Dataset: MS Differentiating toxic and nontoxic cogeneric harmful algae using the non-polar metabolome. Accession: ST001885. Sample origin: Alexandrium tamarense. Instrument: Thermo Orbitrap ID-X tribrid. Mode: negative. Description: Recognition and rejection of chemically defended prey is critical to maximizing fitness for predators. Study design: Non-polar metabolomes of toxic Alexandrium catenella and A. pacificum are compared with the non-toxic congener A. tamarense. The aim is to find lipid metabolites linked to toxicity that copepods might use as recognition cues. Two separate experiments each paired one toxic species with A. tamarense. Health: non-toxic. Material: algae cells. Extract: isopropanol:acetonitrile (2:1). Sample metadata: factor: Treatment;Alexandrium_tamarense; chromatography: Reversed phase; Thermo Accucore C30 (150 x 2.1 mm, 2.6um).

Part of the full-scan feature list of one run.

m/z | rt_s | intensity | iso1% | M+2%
1465.809 | 130 | 1.1e5 | - | -
766.414 | 130 | 8.1e4 | - | -
168.836 | 131 | 3.1e5 | - | -
231.932 | 131 | 1.9e5 | - | -
795.274 | 131 | 3.0e5 | 31 | -
866.510 | 131 | 2.4e5 | 49 | -
966.541 | 131 | 2.4e5 | - | -
1443.644 | 131 | 1.9e5 | 119 | -
564.344 | 131 | 1.8e5 | - | -
505.354 | 131 | 1.4e5 | - | -
1289.488 | 131 | 1.4e5 | 94 | -
918.990 | 131 | 1.4e5 | - | -
655.370 | 131 | 1.3e5 | - | -
998.497 | 131 | 1.1e5 | - | -
399.254 | 131 | 9.8e4 | - | -
789.443 | 131 | 9.7e4 | - | -
527.300 | 131 | 8.8e4 | - | -
641.044 | 131 | 8.4e4 | - | -
739.431 | 132 | 4.6e5 | 36 | -
423.291 | 132 | 3.7e5 | - | -
1261.381 | 132 | 3.6e5 | - | -
877.461 | 132 | 3.1e5 | 58 | -
701.427 | 132 | 2.9e5 | 55 | -
721.177 | 132 | 2.4e5 | 54 | -
655.421 | 132 | 1.8e5 | - | -
765.410 | 132 | 1.7e5 | - | -
969.504 | 132 | 1.7e5 | 46 | -
1275.360 | 132 | 1.6e5 | 102 | 68
1215.376 | 132 | 1.5e5 | 69 | -
607.183 | 132 | 1.2e5 | - | -
562.323 | 132 | 1.1e5 | - | -
753.410 | 132 | 1.0e5 | - | -
200.859 | 132 | 1.0e5 | - | -
997.494 | 132 | 1.0e5 | - | -
767.426 | 132 | 9.9e4 | - | -
367.264 | 132 | 9.8e4 | - | -
453.359 | 132 | 9.4e4 | - | -
786.516 | 132 | 8.6e4 | - | -
1570.711 | 132 | 8.3e4 | - | -
978.653 | 132 | 7.9e4 | - | -
381.019 | 132 | 7.8e4 | - | -
751.347 | 132 | 7.6e4 | - | -
912.507 | 132 | 7.5e4 | - | -
893.494 | 132 | 4.6e5 | 41 | -
881.449 | 132 | 2.2e5 | 58 | -
439.274 | 132 | 2.1e5 | - | -
944.480 | 132 | 1.6e5 | 69 | -
459.312 | 132 | 1.5e5 | - | -
674.412 | 132 | 1.3e5 | - | -
1727.070 | 132 | 1.3e5 | - | -
964.579 | 132 | 1.1e5 | - | -
616.361 | 132 | 9.6e4 | - | -
848.553 | 132 | 8.7e4 | - | -
1075.511 | 132 | 8.5e4 | - | -
413.339 | 132 | 8.1e4 | - | -
489.278 | 133 | 4.4e5 | - | -
737.415 | 133 | 4.1e5 | 46 | -
725.459 | 133 | 1.1e5 | - | -
443.302 | 133 | 8.0e4 | - | -
855.478 | 134 | 3.5e5 | 49 | -
945.522 | 134 | 1.3e5 | 63 | -
552.332 | 134 | 1.2e5 | - | -
864.548 | 134 | 1.2e5 | - | -
899.462 | 134 | 8.7e4 | - | -
818.948 | 134 | 7.9e4 | - | -
594.349 | 134 | 7.6e4 | - | -
493.358 | 134 | 4.2e5 | 33 | -
383.259 | 134 | 2.1e5 | - | -
853.478 | 134 | 1.7e5 | - | -
345.104 | 134 | 1.7e5 | - | -
429.265 | 134 | 1.5e5 | - | -
563.343 | 134 | 1.3e5 | - | -
365.236 | 134 | 1.3e5 | - | -
1757.118 | 134 | 1.3e5 | - | -
404.302 | 134 | 1.0e5 | - | -
885.409 | 134 | 1.0e5 | - | -
264.991 | 134 | 9.9e4 | - | -
906.534 | 134 | 8.8e4 | - | -
1059.515 | 134 | 8.1e4 | - | -
349.012 | 134 | 8.0e4 | - | -
958.590 | 134 | 7.8e4 | - | -
551.033 | 134 | 7.7e4 | - | -
884.501 | 134 | 7.5e4 | - | -
926.600 | 135 | 3.4e5 | 47 | -
957.432 | 135 | 2.6e5 | 66 | -
833.425 | 135 | 2.6e5 | 48 | -
377.142 | 135 | 2.6e5 | - | -
797.449 | 135 | 2.0e5 | - | -
718.438 | 135 | 1.9e5 | - | -
1365.976 | 135 | 1.5e5 | - | -
727.350 | 135 | 1.5e5 | - | -
467.375 | 135 | 1.4e5 | - | -
748.431 | 135 | 1.3e5 | - | -
1033.539 | 135 | 1.2e5 | 73 | -
192.989 | 135 | 1.2e5 | - | -
406.145 | 135 | 9.6e4 | - | -
926.531 | 135 | 9.3e4 | - | -
972.554 | 135 | 8.1e4 | - | -
1710.109 | 135 | 7.9e4 | 107 | -
273.017 | 135 | 7.9e4 | - | -
337.029 | 135 | 7.8e4 | - | -
897.445 | 135 | 7.8e4 | - | -
829.465 | 135 | 4.5e5 | 29 | 13
974.585 | 135 | 2.9e5 | 88 | -
1025.489 | 135 | 2.6e5 | 59 | -
912.548 | 135 | 1.8e5 | 66 | -
724.464 | 135 | 1.5e5 | 36 | -
907.510 | 135 | 1.4e5 | 48 | -
976.564 | 135 | 1.3e5 | - | -
581.140 | 135 | 1.3e5 | - | -
815.412 | 135 | 1.2e5 | - | -
658.372 | 135 | 1.1e5 | - | -
405.017 | 135 | 1.0e5 | - | -
277.218 | 135 | 9.9e4 | - | -
779.438 | 135 | 9.9e4 | - | -
842.528 | 135 | 8.6e4 | - | -
254.987 | 135 | 7.9e4 | - | -
451.002 | 135 | 7.9e4 | - | -
353.004 | 135 | 7.7e4 | - | -
875.520 | 136 | 4.6e5 | 42 | -
782.470 | 136 | 3.5e5 | 61 | -
800.532 | 136 | 2.7e5 | 43 | -
911.442 | 136 | 2.5e5 | 60 | -
941.436 | 136 | 2.4e5 | 66 | -
239.060 | 136 | 2.2e5 | - | -
939.421 | 136 | 1.8e5 | 54 | -
937.520 | 136 | 1.3e5 | 55 | -
759.542 | 136 | 1.2e5 | - | -
919.510 | 136 | 9.8e4 | - | -
865.552 | 136 | 8.7e4 | - | -
250.995 | 136 | 8.2e4 | - | -
501.036 | 136 | 7.8e4 | - | -
383.014 | 136 | 7.6e4 | - | -
478.391 | 136 | 2.0e5 | - | -
723.417 | 136 | 2.0e5 | 35 | 46
430.318 | 136 | 1.2e5 | - | -
726.480 | 136 | 1.1e5 | - | -
798.452 | 136 | 1.1e5 | - | -
387.026 | 136 | 1.1e5 | - | -
924.570 | 136 | 1.1e5 | - | -
684.388 | 136 | 1.0e5 | - | -
226.995 | 136 | 9.6e4 | - | -
482.349 | 136 | 9.5e4 | - | -
305.023 | 136 | 8.7e4 | - | -
498.306 | 136 | 8.7e4 | - | -
815.460 | 136 | 8.7e4 | - | -
944.552 | 136 | 8.4e4 | - | -
713.389 | 136 | 8.2e4 | - | -
913.457 | 137 | 2.3e5 | 67 | -
895.447 | 137 | 2.1e5 | 81 | -
622.417 | 137 | 1.4e5 | - | -
940.565 | 137 | 1.1e5 | - | -
943.507 | 137 | 9.3e4 | - | -
901.478 | 137 | 7.6e4 | - | -
271.228 | 137 | 2.1e5 | - | -
959.447 | 137 | 2.0e5 | 73 | -
897.463 | 137 | 1.7e5 | 63 | -
667.410 | 137 | 1.5e5 | 62 | -
471.333 | 137 | 1.0e5 | - | -
702.480 | 137 | 8.4e4 | - | -
379.234 | 138 | 2.8e5 | - | -
835.441 | 138 | 2.3e5 | 57 | -
989.548 | 138 | 1.9e5 | 42 | -
943.452 | 138 | 1.8e5 | - | -
761.461 | 138 | 1.7e5 | 51 | -
515.285 | 138 | 1.3e5 | - | -
781.453 | 138 | 1.3e5 | 55 | -
716.423 | 138 | 1.2e5 | - | -
242.987 | 138 | 8.9e4 | - | -
977.567 | 138 | 8.0e4 | - | -
463.022 | 138 | 7.5e4 | - | -
465.018 | 138 | 7.5e4 | - | -
741.354 | 139 | 2.8e5 | 31 | -
835.488 | 139 | 2.4e5 | 47 | -
819.446 | 139 | 2.2e5 | 54 | -
729.491 | 139 | 2.0e5 | - | -
799.464 | 139 | 1.7e5 | 61 | -
817.430 | 139 | 1.7e5 | 80 | -
630.383 | 139 | 1.4e5 | - | -
755.382 | 139 | 1.3e5 | - | -
561.273 | 139 | 1.2e5 | - | -
717.425 | 139 | 9.1e4 | - | -
834.538 | 139 | 8.3e4 | - | -
1103.541 | 139 | 8.1e4 | - | -
814.496 | 139 | 7.9e4 | - | -
355.227 | 139 | 2.0e5 | - | -
449.312 | 139 | 2.0e5 | - | -
873.499 | 139 | 1.4e5 | - | -
655.473 | 139 | 1.3e5 | - | -
664.383 | 139 | 1.1e5 | - | -
885.501 | 139 | 9.7e4 | 69 | -
882.538 | 140 | 1.6e5 | - | -
944.455 | 140 | 1.5e5 | - | -
291.008 | 140 | 1.5e5 | - | -
591.357 | 140 | 1.4e5 | - | -
381.337 | 140 | 1.4e5 | - | -
832.484 | 140 | 1.1e5 | - | -
241.011 | 140 | 1.0e5 | - | -
1088.957 | 140 | 9.0e4 | - | -
411.210 | 140 | 8.9e4 | - | -
502.331 | 140 | 8.9e4 | - | -
868.945 | 140 | 8.9e4 | - | -
502.376 | 140 | 8.4e4 | - | -
986.622 | 140 | 7.8e4 | - | -
563.289 | 140 | 7.5e4 | - | -
567.088 | 140 | 1.6e5 | - | -
814.392 | 140 | 1.3e5 | - | -
512.360 | 140 | 1.2e5 | - | -
626.336 | 140 | 1.1e5 | - | -
946.569 | 140 | 1.1e5 | - | -
931.471 | 140 | 8.0e4 | - | -
890.564 | 141 | 4.6e5 | - | -
411.359 | 141 | 2.5e5 | 22 | -
866.492 | 141 | 1.5e5 | - | -
455.014 | 141 | 1.4e5 | - | -
787.477 | 141 | 1.3e5 | 51 | -
391.001 | 141 | 1.1e5 | - | -
204.989 | 141 | 1.1e5 | - | -
784.460 | 141 | 1.1e5 | - | -
1265.983 | 141 | 1.0e5 | - | -
846.538 | 141 | 9.8e4 | - | -
987.497 | 141 | 9.6e4 | - | -
194.989 | 141 | 9.4e4 | - | -
718.475 | 141 | 9.2e4 | - | -
597.163 | 141 | 9.2e4 | - | -
777.446 | 141 | 8.9e4 | - | -
351.008 | 141 | 8.4e4 | - | -
497.025 | 141 | 8.4e4 | - | -
965.583 | 141 | 8.0e4 | - | -
757.436 | 141 | 8.0e4 | - | -
569.022 | 141 | 7.7e4 | - | -
861.420 | 141 | 2.4e5 | - | -
715.404 | 141 | 9.0e4 | - | -
332.998 | 141 | 8.3e4 | - | -
991.577 | 142 | 1.5e5 | 43 | -
894.594 | 142 | 1.4e5 | 60 | -
505.011 | 142 | 1.1e5 | - | -
712.464 | 142 | 1.2e5 | - | -
857.496 | 142 | 1.1e5 | - | -
797.353 | 142 | 8.8e4 | - | -
349.241 | 143 | 4.0e5 | - | -
429.267 | 143 | 3.5e5 | 28 | -
859.452 | 143 | 3.2e5 | 62 | 33
979.567 | 143 | 2.8e5 | - | -
429.286 | 143 | 2.7e5 | 31 | -
891.567 | 143 | 2.3e5 | - | -
895.510 | 143 | 2.3e5 | 38 | -
875.483 | 143 | 2.1e5 | - | -
862.423 | 143 | 1.4e5 | - | -
916.581 | 143 | 1.3e5 | - | -
437.268 | 143 | 1.1e5 | - | -
473.293 | 143 | 1.1e5 | - | -
769.442 | 143 | 1.0e5 | - | -
764.496 | 143 | 7.6e4 | - | -
869.473 | 144 | 4.5e5 | 35 | -
905.530 | 144 | 3.5e5 | 65 | -
926.609 | 144 | 3.3e5 | 22 | -
787.427 | 144 | 3.1e5 | 51 | 58
481.300 | 144 | 2.5e5 | - | -
831.457 | 144 | 2.4e5 | 73 | -
807.451 | 144 | 2.3e5 | 51 | -
779.462 | 144 | 2.3e5 | - | -
733.358 | 144 | 2.2e5 | - | -
783.457 | 144 | 2.2e5 | - | -
783.490 | 144 | 2.0e5 | - | -
585.364 | 144 | 2.0e5 | - | -
439.380 | 144 | 2.0e5 | - | -
889.499 | 144 | 1.9e5 | 46 | -
443.302 | 144 | 1.9e5 | - | -
431.331 | 144 | 1.9e5 | - | -
453.395 | 144 | 1.9e5 | - | -
509.362 | 144 | 1.8e5 | - | -
325.184 | 144 | 1.5e5 | - | -
894.595 | 144 | 1.5e5 | - | -
851.463 | 144 | 1.4e5 | - | -
996.814 | 144 | 1.3e5 | - | -
422.278 | 144 | 1.2e5 | - | -
457.401 | 144 | 1.2e5 | - | -
814.487 | 144 | 1.2e5 | - | -
767.441 | 144 | 1.1e5 | - | -
423.291 | 144 | 1.1e5 | - | -
775.477 | 144 | 1.1e5 | - | -
927.535 | 144 | 1.1e5 | - | -
968.611 | 144 | 9.2e4 | - | -
702.462 | 144 | 8.8e4 | - | -
455.302 | 144 | 7.9e4 | - | -
847.488 | 144 | 4.1e5 | 54 | -
297.244 | 144 | 3.6e5 | - | -
881.450 | 144 | 3.5e5 | 67 | -
457.333 | 144 | 3.1e5 | - | -
997.810 | 144 | 3.0e5 | 66 | -
380.280 | 144 | 2.6e5 | - | -
685.435 | 144 | 2.6e5 | 59 | -
856.579 | 144 | 2.6e5 | 40 | -
784.427 | 144 | 2.5e5 | - | -
951.493 | 144 | 2.5e5 | - | -
299.259 | 144 | 2.3e5 | - | -
785.426 | 144 | 2.2e5 | - | -
849.501 | 144 | 2.0e5 | - | -
413.247 | 144 | 2.0e5 | - | -
173.436 | 144 | 1.9e5 | - | -
1010.583 | 144 | 1.8e5 | - | -
427.201 | 144 | 1.8e5 | - | -
803.426 | 144 | 1.7e5 | - | -
641.440 | 144 | 1.5e5 | - | -
255.233 | 144 | 1.5e5 | - | -
156.066 | 144 | 1.4e5 | - | -
623.178 | 144 | 1.3e5 | 64 | -
851.564 | 144 | 1.2e5 | - | -
639.174 | 144 | 1.2e5 | - | -
714.443 | 144 | 1.2e5 | - | -
700.446 | 144 | 1.1e5 | - | -
553.389 | 144 | 1.1e5 | - | -
455.411 | 144 | 1.0e5 | - | -
858.523 | 144 | 1.0e5 | - | -
499.365 | 144 | 9.8e4 | - | -
465.336 | 144 | 8.8e4 | - | -
781.428 | 145 | 3.1e5 | - | -
473.307 | 145 | 2.9e5 | - | -
451.380 | 145 | 2.7e5 | 25 | -
698.467 | 145 | 2.7e5 | 31 | -
980.572 | 145 | 2.5e5 | - | -
313.275 | 145 | 2.5e5 | - | -
833.506 | 145 | 2.2e5 | - | -
869.575 | 145 | 2.1e5 | 71 | -
786.428 | 145 | 2.1e5 | - | -
716.478 | 145 | 2.0e5 | - | -
781.478 | 145 | 1.8e5 | - | -
909.525 | 145 | 1.6e5 | 78 | -
967.567 | 145 | 1.6e5 | - | -
861.501 | 145 | 1.5e5 | - | -
783.426 | 145 | 1.5e5 | - | -
929.559 | 145 | 1.4e5 | - | -
397.369 | 145 | 1.4e5 | - | -
701.449 | 145 | 1.1e5 | - | -
701.429 | 145 | 1.1e5 | - | -
433.260 | 145 | 1.1e5 | - | -
176.998 | 145 | 1.1e5 | - | -
428.270 | 145 | 1.1e5 | - | -
471.333 | 145 | 1.1e5 | - | -
1053.520 | 145 | 1.0e5 | - | -
742.430 | 145 | 1.0e5 | - | -
730.467 | 145 | 9.6e4 | - | -
863.517 | 145 | 9.4e4 | - | -
932.567 | 145 | 8.1e4 | - | -
449.328 | 145 | 7.7e4 | - | -
925.566 | 145 | 7.5e4 | - | -
858.509 | 145 | 3.8e5 | 30 | -
481.333 | 145 | 3.7e5 | - | -
430.195 | 145 | 2.4e5 | - | -
893.583 | 145 | 1.9e5 | - | -
173.435 | 145 | 1.9e5 | - | -
285.244 | 145 | 1.7e5 | - | -
707.420 | 145 | 1.6e5 | - | -
992.611 | 145 | 1.3e5 | - | -
437.023 | 145 | 1.0e5 | - | -
609.400 | 145 | 1.0e5 | - | -
433.333 | 145 | 9.9e4 | - | -
506.386 | 145 | 9.6e4 | - | -
1000.637 | 145 | 9.4e4 | - | -
882.575 | 145 | 8.8e4 | - | -
863.436 | 146 | 3.7e5 | 62 | -
552.392 | 146 | 3.6e5 | - | -
874.517 | 146 | 3.6e5 | - | -
834.513 | 146 | 3.0e5 | 37 | -
714.462 | 146 | 2.8e5 | 52 | -
293.176 | 146 | 2.7e5 | - | -
590.369 | 146 | 2.5e5 | - | -
156.981 | 146 | 2.3e5 | - | -
867.559 | 146 | 2.2e5 | 43 | -
735.520 | 146 | 1.8e5 | 51 | -
595.361 | 146 | 1.5e5 | - | -
441.370 | 146 | 1.3e5 | - | -
912.531 | 146 | 1.1e5 | 71 | -
831.491 | 146 | 1.0e5 | 62 | -
751.431 | 146 | 1.0e5 | - | -
325.275 | 146 | 1.0e5 | - | -
501.315 | 146 | 9.1e4 | - | -
368.999 | 146 | 8.0e4 | - | -
477.361 | 146 | 7.6e4 | - | -
1017.544 | 146 | 4.1e5 | 63 | -
899.585 | 146 | 3.3e5 | 65 | -
883.554 | 146 | 2.0e5 | - | -
542.363 | 146 | 1.6e5 | - | -
693.548 | 146 | 1.5e5 | - | -
968.571 | 146 | 9.4e4 | - | -
455.014 | 146 | 9.1e4 | - | -
850.505 | 146 | 8.8e4 | - | -
731.413 | 146 | 8.6e4 | - | -
209.004 | 146 | 8.4e4 | - | -
276.992 | 146 | 8.1e4 | - | -
194.989 | 146 | 8.1e4 | - | -
744.423 | 147 | 3.4e5 | 57 | -
734.394 | 147 | 3.1e5 | 49 | -
908.575 | 147 | 2.9e5 | 72 | -
883.590 | 147 | 2.6e5 | 44 | -
915.558 | 147 | 2.5e5 | - | -
681.401 | 147 | 2.2e5 | - | -
377.268 | 147 | 2.0e5 | - | -
1008.606 | 147 | 1.9e5 | 61 | -
